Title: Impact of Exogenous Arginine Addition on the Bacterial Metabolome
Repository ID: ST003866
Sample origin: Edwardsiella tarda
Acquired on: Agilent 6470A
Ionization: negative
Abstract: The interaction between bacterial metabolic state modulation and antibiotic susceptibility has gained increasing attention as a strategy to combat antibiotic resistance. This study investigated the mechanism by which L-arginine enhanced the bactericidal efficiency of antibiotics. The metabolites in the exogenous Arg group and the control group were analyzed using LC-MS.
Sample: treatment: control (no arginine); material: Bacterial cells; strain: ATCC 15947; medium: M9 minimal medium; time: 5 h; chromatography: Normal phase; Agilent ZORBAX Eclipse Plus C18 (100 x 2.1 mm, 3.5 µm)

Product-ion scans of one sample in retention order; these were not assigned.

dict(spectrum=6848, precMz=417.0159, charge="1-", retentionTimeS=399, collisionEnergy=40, mz=[99.9242,116.9942,178.9905,216.9884,228.9881,238.9924,240.9880,248.9951,250.9910,252.9869,266.9881,272.9965,288.9878,290.9847,293.0002,296.9926,306.9806,308.9957,313.0041,316.9812,326.9828,328.9810,330.9843,336.9857,348.9920,356.9753,376.9823,396.9892], ab=[9.2,17.3,13.1,14.8,20.9,9.6,43.2,20.3,10.2,29.5,15.9,29.4,40.7,77.1,13.5,11.5,17.7,24.7,11.9,26.7,27.6,31.6,13.0,42.8,17.0,70.7,100.0,84.4])

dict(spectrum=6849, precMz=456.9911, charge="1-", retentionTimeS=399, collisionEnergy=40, mz=[68.9948,78.9577,92.9948,110.9840,204.9886,240.9888,264.9879,266.9876,270.2157,284.9962,286.2112,287.2226,288.2257,288.9901,289.2271,290.9872,300.9911,302.9861,326.9866,330.9818,336.9910,348.9895,350.9865,356.9941,376.9819,396.9832,416.9806,436.9924], ab=[6.3,14.3,5.8,6.6,5.4,7.9,6.1,6.5,11.8,5.2,5.8,34.1,100.0,10.8,17.7,10.7,6.6,7.5,11.0,11.1,6.4,5.9,5.5,12.1,30.4,21.5,24.0,20.9])

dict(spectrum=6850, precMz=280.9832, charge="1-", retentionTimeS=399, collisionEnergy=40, mz=[68.9948,96.9589,116.9944,128.9948,130.9913,144.9897,154.9916,164.9958,166.9912,176.9960,185.0020,190.9921,194.9869,200.9960,204.9892,212.9961,213.1487,214.9931,216.9888,221.0034,231.0045,232.9823,233.0061,235.1313,240.9882,252.9879,260.9996,280.9848], ab=[2.3,5.1,6.9,1.9,4.0,2.4,2.9,1.9,7.4,1.9,2.4,2.3,4.0,4.5,11.9,2.4,2.7,3.8,5.6,5.9,3.0,12.8,2.4,2.5,52.2,7.2,29.0,100.0])

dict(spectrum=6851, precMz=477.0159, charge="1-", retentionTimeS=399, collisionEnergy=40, mz=[78.9579,167.0095,219.7800,240.9901,252.9906,264.9886,288.9897,292.9839,300.9909,302.9864,316.9834,318.9841,320.9944,326.9870,330.9834,332.9965,336.9883,340.9837,348.9916,350.9884,352.9852,356.9897,376.9818,388.9823,396.9870,416.9880,436.9956,456.9963], ab=[26.4,21.7,100.0,28.2,23.8,30.5,38.1,22.9,22.6,40.5,22.7,20.5,29.0,52.4,50.6,33.5,28.1,24.2,30.9,34.2,36.1,23.8,86.2,26.6,76.8,78.7,84.7,95.1])

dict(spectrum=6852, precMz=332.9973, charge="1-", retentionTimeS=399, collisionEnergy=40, mz=[61.9870,68.9945,108.9897,112.9845,116.9946,129.9748,154.9909,164.0831,178.9915,196.8692,204.9892,209.0020,216.9888,221.1641,224.9965,226.9929,228.9887,244.9814,246.9992,248.9952,252.9855,264.9878,266.9852,272.9978,284.9955,292.9869,304.9837,312.9868], ab=[10.8,10.4,14.0,30.3,14.4,12.1,14.6,26.9,23.5,19.7,15.3,12.1,62.4,33.3,14.4,27.8,27.1,33.3,18.5,21.7,46.5,85.0,100.0,59.7,32.2,78.6,15.7,97.0])

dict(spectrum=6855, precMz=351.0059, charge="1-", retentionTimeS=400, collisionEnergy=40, mz=[92.9944,108.9893,116.9942,130.9915,154.9912,166.9922,178.9912,204.9885,214.9921,216.9886,226.9923,234.9992,240.9884,242.9865,244.9808,246.9996,250.9925,262.9926,264.9889,266.9859,270.9993,282.9817,283.1911,286.9931,290.9841,302.9841,310.9928,330.9890], ab=[8.9,7.3,9.6,7.5,8.0,9.2,10.8,8.0,17.4,33.4,8.2,11.1,16.6,6.9,17.5,9.6,12.1,13.4,21.2,15.4,14.7,14.0,8.1,7.2,100.0,41.2,50.9,57.9])

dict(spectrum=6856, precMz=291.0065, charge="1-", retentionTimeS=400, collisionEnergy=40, mz=[92.9944,108.9894,112.9841,116.9945,140.9946,142.9913,154.9910,162.9975,166.9919,186.9988,192.9887,202.9919,203.0112,204.9887,207.0047,214.9921,220.9834,222.9991,224.8113,230.9848,236.9781,240.9883,242.9840,247.1131,247.1696,250.9926,270.9795,271.0076], ab=[22.1,20.4,25.6,18.9,14.0,13.2,52.1,34.3,22.0,36.8,14.9,65.4,11.3,94.9,14.8,12.1,13.1,41.5,12.7,35.3,11.0,70.3,11.0,16.2,16.2,100.0,65.3,68.6])

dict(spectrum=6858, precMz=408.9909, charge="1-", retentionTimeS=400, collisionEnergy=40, mz=[78.9579,92.9946,152.9951,202.9903,216.9895,219.9039,219.9314,240.9885,241.1803,242.9861,252.9874,254.9838,264.9905,280.9838,288.9869,290.9867,300.9885,302.9828,304.9808,308.9965,320.9954,324.9875,328.9892,340.9809,348.9907,368.9832,388.9819,408.9877], ab=[10.9,7.0,6.3,6.4,8.9,10.0,13.0,6.8,56.2,6.9,21.2,8.1,13.0,7.0,16.0,12.2,26.4,23.1,47.5,8.4,11.2,19.7,22.5,32.3,23.9,38.9,40.8,100.0])

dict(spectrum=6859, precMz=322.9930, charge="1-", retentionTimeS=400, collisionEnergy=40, mz=[68.9942,92.9940,116.9944,154.9908,166.9907,174.9538,178.9905,198.9968,206.9846,214.9898,216.9888,228.9864,232.9819,234.9984,236.9924,242.9856,252.9872,254.9829,256.9823,262.9928,266.9832,272.9939,274.9902,277.0596,282.9753,302.9832,305.2099,322.9895], ab=[5.0,8.0,11.8,5.5,8.9,5.0,8.1,5.1,4.7,12.5,42.8,6.7,6.3,11.2,6.0,13.1,8.8,18.5,10.3,22.0,6.3,6.5,5.3,4.8,60.4,84.9,12.1,100.0])

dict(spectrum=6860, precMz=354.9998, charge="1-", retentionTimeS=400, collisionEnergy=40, mz=[68.9943,154.9915,178.9917,190.9909,192.9883,202.9922,206.9869,210.9977,216.9887,218.9391,220.9840,226.9920,228.9887,231.0042,240.9881,244.9826,246.9982,248.9959,264.9885,266.9846,268.9835,274.9922,286.9933,287.2216,294.9817,306.9806,314.9837,334.9900], ab=[15.0,11.4,8.8,10.8,8.8,8.2,9.5,10.2,17.6,19.3,10.0,10.5,33.4,10.8,17.8,13.5,12.2,8.2,15.0,47.9,10.2,23.8,10.1,9.7,36.2,10.6,100.0,55.8])

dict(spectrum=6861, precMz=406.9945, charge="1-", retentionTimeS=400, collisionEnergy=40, mz=[68.9944,78.9577,142.9923,152.9950,154.9915,204.9896,216.9893,239.1638,240.9892,252.9887,258.9992,266.9879,268.9835,276.9901,280.9851,286.9940,290.9845,300.9895,302.9885,307.0024,316.9846,318.9776,326.9828,338.9894,346.9886,366.9788,386.9873,406.9980], ab=[8.8,14.3,8.9,22.6,8.7,10.7,11.3,18.4,17.0,22.5,9.2,10.6,8.7,14.5,11.1,9.2,30.7,11.6,13.5,11.5,16.4,18.0,49.5,14.5,46.5,74.4,58.5,100.0])

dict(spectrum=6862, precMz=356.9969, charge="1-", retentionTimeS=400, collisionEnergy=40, mz=[68.9946,92.9947,116.9945,154.9918,170.9859,178.9918,190.9930,202.9917,204.9890,218.0846,226.9910,228.9891,240.9883,248.9958,250.9932,256.9822,266.9854,268.9827,270.9798,276.9868,288.9891,290.9837,292.9831,296.9955,308.9955,316.9804,328.9829,336.9877], ab=[7.1,11.4,20.3,10.0,6.2,5.8,5.0,9.3,7.6,29.9,5.5,8.2,29.5,8.5,6.9,6.6,52.5,30.3,5.1,32.2,27.2,22.9,6.1,42.7,6.6,100.0,9.0,79.0])

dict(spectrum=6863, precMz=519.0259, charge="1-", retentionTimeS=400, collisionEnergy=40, mz=[78.9577,92.9942,110.9742,134.0460,192.9873,211.0003,248.0974,264.9889,278.9846,284.9926,292.9849,302.9837,314.9851,334.9905,350.9893,352.9850,354.9985,375.0060,378.9812,390.9932,395.0125,398.9874,414.9940,418.9958,438.9923,458.9967,478.9968,499.0082], ab=[29.1,7.7,9.3,100.0,8.5,10.7,19.3,12.9,8.9,9.1,12.0,8.2,76.1,36.7,12.6,8.5,46.2,32.0,9.8,8.3,11.7,13.5,9.1,18.7,19.2,10.9,9.5,18.9])

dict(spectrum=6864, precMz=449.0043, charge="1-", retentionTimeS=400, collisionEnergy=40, mz=[78.9577,116.9272,228.9888,240.9896,252.9886,260.9962,264.9877,266.9863,281.2480,284.9949,290.9861,292.9837,300.9865,302.9832,304.9995,312.9888,314.9860,320.9954,325.0074,328.9861,338.9904,340.9832,348.9906,360.9931,368.9745,388.9837,408.9893,428.9920], ab=[17.2,24.4,21.2,29.5,20.8,25.8,54.9,25.0,45.4,22.9,32.4,21.1,45.4,50.7,27.8,18.1,21.0,19.3,26.4,35.4,16.7,49.3,32.9,16.9,58.9,75.6,92.3,100.0])

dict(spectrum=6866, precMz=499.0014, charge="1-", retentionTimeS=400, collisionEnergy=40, mz=[112.9842,152.9952,158.9770,202.9940,218.7649,228.9894,246.9995,264.9895,278.9859,290.9866,301.2380,302.9827,306.9828,314.9836,334.9918,342.9813,350.9873,352.9851,354.9968,370.9915,375.0009,378.9896,398.9880,418.9902,438.9825,458.9994,479.0051,498.9958], ab=[38.6,17.2,18.0,19.4,100.0,17.3,16.6,20.3,16.7,28.5,19.8,17.1,22.3,62.8,40.2,23.0,36.6,17.4,41.5,16.5,37.2,41.2,19.8,56.2,54.6,38.7,44.3,77.8])

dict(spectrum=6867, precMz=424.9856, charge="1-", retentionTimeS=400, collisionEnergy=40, mz=[68.9946,92.9947,112.9845,216.9889,218.7535,227.2014,239.1649,240.9890,252.9886,268.9844,276.9843,278.9877,288.9903,290.9865,296.9933,304.9832,314.9879,316.9852,318.9830,324.9873,340.9840,344.9952,356.9837,360.9930,364.9809,384.9866,404.9931,424.9897], ab=[12.5,11.0,9.8,8.1,14.2,21.2,10.1,11.8,10.3,11.5,18.8,12.7,12.7,17.8,8.0,10.8,14.6,11.8,15.9,22.6,8.6,17.6,8.5,13.3,65.2,47.4,48.6,100.0])

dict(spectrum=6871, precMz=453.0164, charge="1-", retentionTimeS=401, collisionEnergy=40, mz=[78.9579,92.9945,112.9843,180.9720,216.9891,228.9883,240.9896,248.9598,264.9890,266.9859,276.9899,278.9870,285.2063,288.9878,304.9856,306.9803,312.9904,316.9460,324.9906,326.9875,328.9796,348.9900,352.9845,364.9793,372.9881,392.9843,412.9887,432.9872], ab=[3.3,3.1,100.0,16.5,2.9,2.5,3.2,31.8,3.4,3.1,4.7,4.2,16.9,2.9,5.2,2.8,3.2,3.9,4.0,4.8,6.5,4.3,9.1,6.4,7.3,8.8,9.9,8.8])

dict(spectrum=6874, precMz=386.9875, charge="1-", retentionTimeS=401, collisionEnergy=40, mz=[92.9942,112.9839,166.9918,202.9917,216.9885,218.1807,218.2070,222.9977,238.9924,240.9881,243.0057,252.9894,266.9862,276.9886,278.9830,280.9814,286.9924,290.9865,298.9925,302.9861,306.9823,316.9854,318.9793,326.9835,338.9876,346.9899,366.9785,386.9865], ab=[8.6,10.0,7.3,8.6,13.2,7.4,23.1,11.5,7.7,18.8,7.0,11.9,8.5,11.3,18.7,8.3,13.2,18.9,9.4,8.8,18.4,10.3,18.1,49.1,11.9,44.4,67.0,100.0])

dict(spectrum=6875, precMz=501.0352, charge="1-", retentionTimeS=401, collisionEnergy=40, mz=[68.9945,218.1492,240.9864,264.9897,276.9866,278.9857,290.9856,296.9954,304.9844,306.9807,310.9922,312.9912,317.0020,324.9904,328.9844,337.0065,352.9843,356.9749,357.0196,360.9908,376.9818,380.9896,396.9912,400.9889,420.9924,440.9903,461.0003,481.0066], ab=[13.1,100.0,17.4,14.7,50.6,15.3,48.8,63.8,14.1,13.0,15.1,15.3,43.3,13.4,34.0,39.8,12.8,21.9,14.2,15.4,18.6,18.7,16.1,26.9,27.9,36.6,39.7,32.0])

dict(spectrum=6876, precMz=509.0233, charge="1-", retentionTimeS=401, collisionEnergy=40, mz=[92.9945,146.9600,146.9873,174.9553,218.1075,218.1333,226.9910,240.9884,252.9892,264.9880,276.9902,290.9873,296.9960,300.9891,304.9147,312.9897,314.9866,324.9879,344.9950,352.9840,362.9887,364.9870,388.9814,408.9821,428.9952,448.9935,468.9972,488.9996], ab=[14.4,39.0,14.4,41.4,15.9,100.0,14.6,14.1,17.2,18.4,36.7,18.7,17.6,14.2,49.0,19.7,24.6,18.1,24.5,20.0,15.4,27.1,19.4,26.7,30.6,42.0,45.6,44.0])

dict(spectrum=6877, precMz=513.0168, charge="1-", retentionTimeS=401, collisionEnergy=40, mz=[78.9577,104.9526,112.9845,152.9949,217.9907,218.0179,264.9890,267.2323,268.2370,287.2261,288.9888,290.9858,300.9900,302.9867,308.9960,326.9874,328.9984,331.1519,340.9839,349.0026,364.9880,372.9911,392.9917,412.9888,432.9923,452.9842,473.0027,493.0001], ab=[48.1,38.3,58.9,51.6,86.6,100.0,34.1,84.7,28.5,32.3,74.8,55.0,31.3,29.2,31.0,27.5,28.6,46.7,54.7,56.2,33.0,31.2,51.1,59.8,58.2,75.0,51.0,54.8])

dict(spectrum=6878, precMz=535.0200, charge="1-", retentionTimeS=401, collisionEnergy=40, mz=[92.9947,112.9842,214.9923,216.9879,217.9879,218.0273,224.8120,240.9894,252.9908,264.9894,266.9869,278.9849,290.9871,295.2656,302.9857,314.9848,338.9865,340.9829,350.9875,366.9808,386.9871,390.9853,414.9854,434.9949,454.9896,475.0041,495.0064,515.0064], ab=[40.2,39.2,36.7,47.0,100.0,49.8,40.7,32.9,35.1,48.5,43.4,32.7,57.8,43.9,85.8,47.4,54.1,59.5,64.9,46.4,34.3,93.6,54.1,40.0,62.0,62.4,90.4,91.8])

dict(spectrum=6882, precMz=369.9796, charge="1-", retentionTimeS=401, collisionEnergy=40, mz=[82.9595,154.9906,166.9231,166.9919,190.8536,216.9883,218.9344,218.9613,218.9857,242.9870,244.9818,262.9925,264.9908,266.9860,282.9475,282.9784,289.9933,290.9854,301.9928,302.9846,304.9827,311.0018,311.9738,329.9890,330.9792,349.9878,350.9841], ab=[37.1,5.7,7.5,4.5,4.5,7.8,15.8,24.9,100.0,5.4,5.9,7.7,5.2,12.8,88.7,4.7,10.6,10.9,6.0,24.3,10.1,4.5,49.6,14.3,25.7,9.3,26.2])

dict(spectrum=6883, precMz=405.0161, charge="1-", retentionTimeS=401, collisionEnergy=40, mz=[190.9920,200.8797,204.9894,218.1759,218.2027,228.9884,240.9888,252.9897,254.9861,260.9938,266.9850,268.8675,276.9875,278.9847,281.0041,288.9900,290.9846,296.9954,298.9919,304.9804,314.9863,316.9857,318.9799,320.9768,324.9895,344.9939,364.9812,384.9889], ab=[12.9,34.7,13.5,46.5,17.1,13.2,57.7,13.9,26.7,34.0,21.9,20.1,37.1,42.4,32.7,23.7,17.7,24.9,13.3,28.9,17.3,27.5,13.6,11.8,67.2,49.0,100.0,68.3])

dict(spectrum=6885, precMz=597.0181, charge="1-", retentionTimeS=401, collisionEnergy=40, mz=[68.9947,78.9579,92.9941,112.9842,219.0352,219.0627,224.1641,264.9882,308.7811,312.9896,314.9859,326.9857,332.9987,340.9872,353.0016,362.9853,364.9875,373.0067,392.9751,412.9824,432.9880,452.9913,473.0031,496.9973,536.9929,577.0365,597.0160], ab=[25.3,32.4,23.4,37.3,68.9,100.0,20.4,21.3,21.2,53.9,33.4,57.5,47.4,31.1,62.2,26.1,72.3,65.4,44.7,42.6,42.3,45.9,34.7,33.4,22.6,39.9,69.2])

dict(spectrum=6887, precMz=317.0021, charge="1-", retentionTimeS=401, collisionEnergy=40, mz=[112.9845,180.9720,228.9885,248.9606,256.9819,266.9855,276.9889,296.9958], ab=[100.0,9.7,3.5,2.4,4.5,5.2,5.9,6.5])

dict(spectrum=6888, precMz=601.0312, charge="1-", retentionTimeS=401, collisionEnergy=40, mz=[68.9940,90.9324,92.9943,112.9844,152.9954,219.2430,227.2010,266.9868,288.9893,295.2617,296.2659,326.9843,328.9073,346.9902,364.9983,368.9881,374.9854,376.9810,384.9890,386.9945,396.9902,416.9941,437.0034,457.0076,477.0107,521.0023,541.0071,581.0110], ab=[12.9,14.2,20.4,16.9,15.1,85.6,36.3,12.2,12.9,14.9,16.7,63.3,12.0,16.2,12.3,17.2,12.5,100.0,14.3,12.3,42.7,59.6,34.1,35.1,18.7,14.7,13.4,32.7])

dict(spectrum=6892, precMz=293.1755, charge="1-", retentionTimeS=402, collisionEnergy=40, mz=[71.0126,92.9944,177.0913,178.9916,192.1147,193.1587,205.1226,216.9893,218.0946,220.1463,221.1541,222.1580,233.0026,236.1050,237.1082,242.9854,244.9830,252.9875,264.9872,272.9977,293.1758], ab=[6.6,4.3,3.5,2.9,6.5,3.2,4.3,3.7,2.3,46.2,100.0,5.1,2.6,76.8,3.8,2.5,5.2,11.7,3.0,10.4,24.9])

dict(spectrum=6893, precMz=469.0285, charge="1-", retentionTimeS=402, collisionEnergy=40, mz=[112.9847,178.9916,218.1939,242.9864,252.9878,264.9889,266.9849,278.9851,284.9946,300.9905,302.9861,305.0030,312.9903,314.9848,316.9861,320.9960,325.0051,328.9852,340.9866,342.9796,344.9771,348.9915,364.9841,368.9887,388.9840,408.9829,428.9875,448.9932], ab=[21.6,18.0,100.0,18.2,20.5,61.8,25.8,47.9,54.5,29.4,28.7,47.4,25.3,23.8,18.6,22.3,33.2,22.1,30.6,24.1,27.1,34.3,21.4,44.6,57.7,58.5,72.1,65.3])

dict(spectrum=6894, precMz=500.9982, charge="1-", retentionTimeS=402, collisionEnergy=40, mz=[68.9946,92.9945,228.9893,240.9886,264.9892,276.9877,290.9856,296.9955,302.9874,317.0010,326.9870,328.9854,332.9954,337.0074,340.9868,352.9888,356.9761,357.0202,360.9944,376.9829,380.9812,396.9915,400.9884,420.9915,440.9863,460.9906,480.9980,501.0031], ab=[21.6,23.6,20.4,29.8,32.1,75.7,79.4,97.0,21.8,43.8,34.6,43.6,23.0,60.7,27.5,31.5,36.6,31.6,31.0,36.1,25.0,31.0,46.4,54.5,58.7,39.7,51.4,100.0])

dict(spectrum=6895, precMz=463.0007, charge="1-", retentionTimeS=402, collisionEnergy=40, mz=[78.9577,110.9840,185.0207,295.2640,463.0000], ab=[2.7,2.2,2.8,100.0,2.0])

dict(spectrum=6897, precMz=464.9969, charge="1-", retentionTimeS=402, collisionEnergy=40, mz=[78.9577,110.9836,185.0209,252.9888,267.1962,267.2323,268.1992,290.9857,295.2636,296.2672,297.2701,340.9905,364.9864,384.9892,404.9884,424.9849,444.9936,464.9970], ab=[8.6,3.5,2.7,2.2,29.6,10.7,6.3,2.6,27.4,100.0,11.5,2.0,2.7,2.8,2.6,4.2,3.9,6.7])

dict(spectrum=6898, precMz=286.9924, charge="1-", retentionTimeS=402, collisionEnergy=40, mz=[92.9942,116.9945,140.9945,154.9915,170.9855,176.9951,178.9916,182.9869,190.9913,192.9880,198.9979,202.9928,206.9865,216.9887,218.1035,218.1302,218.9858,220.9830,226.9917,227.0123,238.9921,246.9989,258.9790,266.9844,269.2120,270.9409,272.1045,286.9919], ab=[4.7,8.4,3.1,5.7,4.6,2.5,7.9,4.1,4.8,7.7,2.6,3.1,5.6,22.6,11.3,6.5,7.7,5.1,18.4,2.4,7.8,22.4,3.0,100.0,3.6,3.1,15.2,62.9])

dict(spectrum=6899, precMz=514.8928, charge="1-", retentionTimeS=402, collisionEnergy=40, mz=[146.9600,174.9551,240.9886,242.9427,264.9893,270.9987,291.0041,300.9879,302.9872,310.9305,311.0092,314.9870,322.9919,326.9845,330.9800,331.0212,338.9869,340.9815,350.9882,370.9941,390.9936,394.9932,414.9855,434.9904,454.9912,457.0044,474.9951,494.9962], ab=[47.3,100.0,6.1,50.9,9.5,7.0,9.3,7.5,18.7,14.2,6.6,7.7,6.8,5.6,9.0,5.5,6.8,5.9,17.5,17.1,13.0,5.9,17.7,14.3,14.0,5.0,9.9,7.8])

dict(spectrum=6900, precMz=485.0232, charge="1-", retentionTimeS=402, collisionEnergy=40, mz=[92.9946,218.2793,240.9888,252.9895,264.9872,266.9861,287.2228,288.9898,290.9868,300.9904,308.9961,316.9850,318.9814,326.9866,328.9832,336.9915,338.9888,340.9786,360.9918,364.9897,376.9890,380.9934,384.9914,396.9944,404.9880,424.9819,444.9958,464.9837], ab=[40.0,56.7,28.7,47.7,27.8,32.9,43.2,42.9,71.8,34.3,26.6,53.7,28.5,34.4,30.1,35.5,37.7,83.6,52.3,34.1,59.9,34.0,57.7,26.7,65.7,81.3,100.0,89.1])

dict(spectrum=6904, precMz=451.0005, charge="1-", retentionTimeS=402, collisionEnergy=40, mz=[228.9889,240.9888,253.2169,254.9855,264.9896,276.9879,278.9849,283.1891,283.2646,287.0129,290.9853,302.9879,306.9796,307.0163,314.9850,316.9846,326.9863,330.9803,340.9844,342.9835,346.9932,350.9839,362.9884,364.9849,370.9876,390.9784,410.9895,430.9901], ab=[26.7,23.7,30.6,17.3,22.7,17.9,39.2,39.8,52.8,20.6,21.0,30.7,28.7,19.1,39.8,26.5,36.9,26.1,32.4,33.9,29.8,61.7,32.2,20.8,51.9,100.0,72.2,90.0])

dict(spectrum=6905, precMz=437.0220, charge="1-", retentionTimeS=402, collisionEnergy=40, mz=[78.9580,164.9266,216.9898,240.9887,241.1810,252.9892,264.9896,266.9867,267.2338,268.2360,272.9957,288.9870,290.9848,293.0019,300.9902,308.9965,316.9867,326.9859,328.9881,332.9802,336.9914,352.9841,356.9894,368.9789,376.9818,396.9876,416.9947,418.9619], ab=[14.8,22.3,20.0,17.9,15.8,41.8,13.3,31.3,27.5,100.0,47.4,32.1,43.6,24.8,12.9,19.7,20.4,37.3,22.6,23.1,28.1,15.6,45.8,18.1,72.5,71.5,62.0,17.4])

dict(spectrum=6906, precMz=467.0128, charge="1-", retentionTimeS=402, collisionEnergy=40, mz=[68.9945,78.9578,228.9893,251.2016,252.9899,256.9867,266.9868,269.2116,270.2151,270.9992,272.9934,278.9863,288.9912,290.9879,298.9926,299.2217,300.9895,302.9845,322.9923,338.9897,340.9851,342.9986,358.9903,366.9892,386.9854,406.9849,426.9910,446.9889], ab=[17.7,35.7,17.7,18.9,23.7,15.5,17.6,100.0,53.8,19.9,21.0,22.9,15.4,42.2,24.2,23.1,21.2,67.2,47.8,36.2,39.8,30.7,33.7,20.8,64.4,53.4,63.6,67.2])

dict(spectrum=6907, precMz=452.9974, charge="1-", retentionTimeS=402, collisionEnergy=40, mz=[68.9947,78.9580,92.9945,112.9843,116.9948,180.9720,228.9882,240.9884,248.9599,256.9831,264.9884,276.9912,285.2069,288.9898,302.9877,306.9791,314.9878,316.9457,324.9924,326.9871,328.9809,332.9956,352.9814,364.9813,372.9888,392.9879,412.9868,432.9909], ab=[2.3,2.3,2.9,100.0,2.5,18.0,3.1,3.7,38.1,2.3,2.3,3.2,10.9,2.8,2.4,3.2,2.5,4.0,4.4,5.4,7.1,2.7,7.7,6.0,6.5,10.9,9.5,9.0])

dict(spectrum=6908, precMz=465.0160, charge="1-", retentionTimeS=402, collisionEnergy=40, mz=[78.9578,110.9837,185.0208,196.0371,252.9887,267.1962,267.2325,268.2002,288.9892,290.9867,295.2636,296.2673,297.2702,300.9904,340.9923,364.9807,384.9938,404.9815,424.9890,445.0005], ab=[8.5,3.6,2.5,2.5,2.3,37.1,11.3,9.2,2.2,2.8,24.5,100.0,10.8,2.7,2.1,4.0,3.0,3.9,3.9,3.7])

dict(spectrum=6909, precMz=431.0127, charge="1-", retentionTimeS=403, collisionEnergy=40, mz=[78.9577,92.9943,108.9894,130.9821,158.9773,217.7621,222.9977,228.9887,238.9927,240.9879,264.9889,266.9865,276.9887,278.9860,282.9973,290.9877,302.9842,310.9925,314.9864,322.9922,326.9867,330.9769,340.9795,342.9790,350.9846,370.9903,390.9793,410.9880], ab=[19.0,13.4,12.7,16.0,20.6,83.9,13.6,18.9,12.8,15.2,33.1,20.5,16.9,18.9,12.5,15.4,40.4,14.9,36.2,12.2,12.8,39.9,36.7,33.1,73.2,65.6,100.0,73.7])

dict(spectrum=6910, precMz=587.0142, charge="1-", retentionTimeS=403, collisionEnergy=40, mz=[78.9575,92.9943,116.9265,146.9853,216.9897,220.0248,220.0511,240.9904,276.9866,302.9875,312.9919,314.9853,326.9861,334.9944,352.9804,382.9833,402.9762,416.9873,418.9949,422.9872,442.9916,463.0010,486.9984,526.9979,547.0047,567.0168,568.5458,587.0228], ab=[20.4,18.8,18.3,19.1,21.8,36.4,79.3,20.9,17.6,20.9,25.5,20.8,30.6,21.8,46.6,18.4,100.0,19.2,19.4,41.8,56.0,36.9,19.7,17.6,19.5,24.2,19.0,67.1])

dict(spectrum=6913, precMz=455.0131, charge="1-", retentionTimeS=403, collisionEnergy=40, mz=[78.9578,99.0073,110.9841,113.0958,127.1110,143.1065,155.1061,167.0105,171.1008,227.2012,240.9883,269.2119,285.2072,287.2224,290.9854,302.9848,310.9908,326.9835,328.9835,330.9978,350.9997,354.9793,374.9842,394.9914,414.9839,434.9950], ab=[12.0,2.0,10.0,3.8,3.8,3.3,2.0,8.1,2.7,2.5,3.4,12.0,6.5,100.0,10.3,2.3,5.3,5.7,2.8,5.4,2.8,4.0,6.0,6.0,7.9,8.3])

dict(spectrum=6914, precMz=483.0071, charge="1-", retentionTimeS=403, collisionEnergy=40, mz=[240.9902,252.9897,272.9978,274.9919,279.0066,287.2243,288.9908,290.9846,299.0121,306.9817,314.9894,318.9828,322.9955,326.9867,330.9834,338.9884,342.9892,354.9824,358.9944,362.9879,374.9869,376.9875,378.9946,382.9952,402.9772,422.9910,442.9850,462.9921], ab=[26.0,35.5,38.1,23.3,36.8,23.5,40.0,86.4,29.5,24.0,43.8,66.4,26.6,55.4,25.3,74.1,24.0,38.5,57.6,47.4,37.0,26.0,37.3,66.1,94.1,72.2,92.1,100.0])

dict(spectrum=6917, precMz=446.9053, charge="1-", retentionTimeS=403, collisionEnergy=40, mz=[92.9945,112.9847,115.9198,118.9650,130.9429,146.9601,174.9551,234.9994,240.9902,242.9424,250.9937,252.9898,262.9944,282.9992,290.9867,298.9904,300.9917,302.9849,310.9316,326.9887,338.9872,340.9806,346.9893,358.9902,366.9876,386.9872,406.9906,426.9831], ab=[4.1,4.6,6.3,5.1,7.4,43.9,100.0,4.5,5.9,40.4,4.6,7.9,4.9,6.3,12.0,15.9,5.8,4.8,6.4,7.2,11.0,13.6,8.3,6.4,9.9,15.7,17.5,18.5])

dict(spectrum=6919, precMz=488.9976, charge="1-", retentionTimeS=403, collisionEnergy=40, mz=[78.9576,112.9841,148.9556,204.9889,219.1142,253.2177,276.9885,284.9328,290.9863,292.9857,300.9901,302.9843,312.9903,314.9854,316.9832,324.9918,342.9825,348.9922,352.8544,360.9891,388.9892,400.9910,408.9880,421.2376,428.9784,448.9902,468.9970,489.0038], ab=[15.1,16.8,37.4,15.8,79.9,33.8,16.7,16.0,19.5,16.4,14.6,15.1,17.4,22.5,14.2,14.9,27.0,19.6,19.4,19.4,31.8,14.4,46.3,26.9,50.7,25.9,39.0,100.0])

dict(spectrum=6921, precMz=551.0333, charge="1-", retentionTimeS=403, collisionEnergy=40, mz=[112.9847,116.9949,204.9889,216.9899,221.1062,221.1309,276.9892,290.9868,314.9854,326.9846,338.9833,340.9806,344.9930,346.9912,362.9889,364.9887,366.9971,382.9860,387.0030,407.0126,410.9889,426.9774,430.9918,450.9829,470.9976,490.9930,511.0055,531.0104], ab=[14.8,13.6,12.9,13.5,23.4,16.7,28.6,31.1,16.6,100.0,16.6,18.8,12.6,81.7,19.0,15.5,55.7,13.3,52.7,31.0,13.3,15.0,14.2,17.5,16.0,28.6,29.5,22.7])

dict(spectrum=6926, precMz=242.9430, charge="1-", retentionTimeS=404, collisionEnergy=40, mz=[92.9944,118.9650,146.9600,160.9756,174.9552,181.1586,194.9865,202.9928,221.9502,223.0011,225.1484], ab=[2.7,17.7,78.6,3.0,100.0,4.5,2.5,5.3,3.0,3.9,5.3])

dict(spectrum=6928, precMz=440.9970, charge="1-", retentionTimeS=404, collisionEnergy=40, mz=[116.9950,146.9604,174.9551,220.1410,220.1667,228.9890,243.1965,252.9896,264.9896,266.9849,272.9948,292.9833,300.9901,302.9861,304.9148,312.9918,314.9854,316.9810,320.9937,334.9936,336.9877,340.9872,352.9813,356.9955,360.9944,380.9841,400.9796,420.9966], ab=[21.6,30.1,50.5,21.9,56.9,27.2,34.7,17.1,39.8,64.0,17.6,24.0,31.9,28.2,39.1,40.4,62.4,98.9,23.0,17.2,60.5,34.0,63.8,28.0,40.2,87.6,100.0,74.5])

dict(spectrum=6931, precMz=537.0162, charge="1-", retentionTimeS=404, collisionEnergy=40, mz=[78.9577,92.9941,112.9842,152.9948,231.1164,264.9890,302.9858,312.9921,348.9921,350.9860,352.9824,362.9893,368.9982,372.9876,380.9806,388.9850,390.9821,392.9956,408.9877,413.0012,416.9899,433.0062,436.9855,456.9919,476.9900,496.9964,517.0018,537.0121], ab=[13.6,15.7,22.9,11.7,11.3,21.3,31.3,14.1,13.5,14.4,100.0,12.0,12.7,72.1,14.3,26.5,15.9,42.9,13.9,32.7,23.8,13.6,24.5,12.9,30.2,20.5,29.2,69.8])

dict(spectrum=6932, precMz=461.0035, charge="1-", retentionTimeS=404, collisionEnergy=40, mz=[68.9944,112.9845,216.9883,226.9924,228.9876,240.9895,264.9886,268.9850,272.9962,276.9888,288.9899,290.9858,296.9946,302.9859,312.9899,314.9846,316.9980,330.9797,332.9955,340.9857,352.9849,360.9949,372.9903,380.9769,397.0074,400.9822,420.9892,440.9927], ab=[28.4,17.9,27.7,21.1,19.1,32.4,29.6,37.1,23.0,46.0,38.9,18.2,29.1,24.2,40.7,66.1,23.8,22.8,31.1,29.0,60.0,27.3,31.6,73.5,17.6,92.8,100.0,85.4])
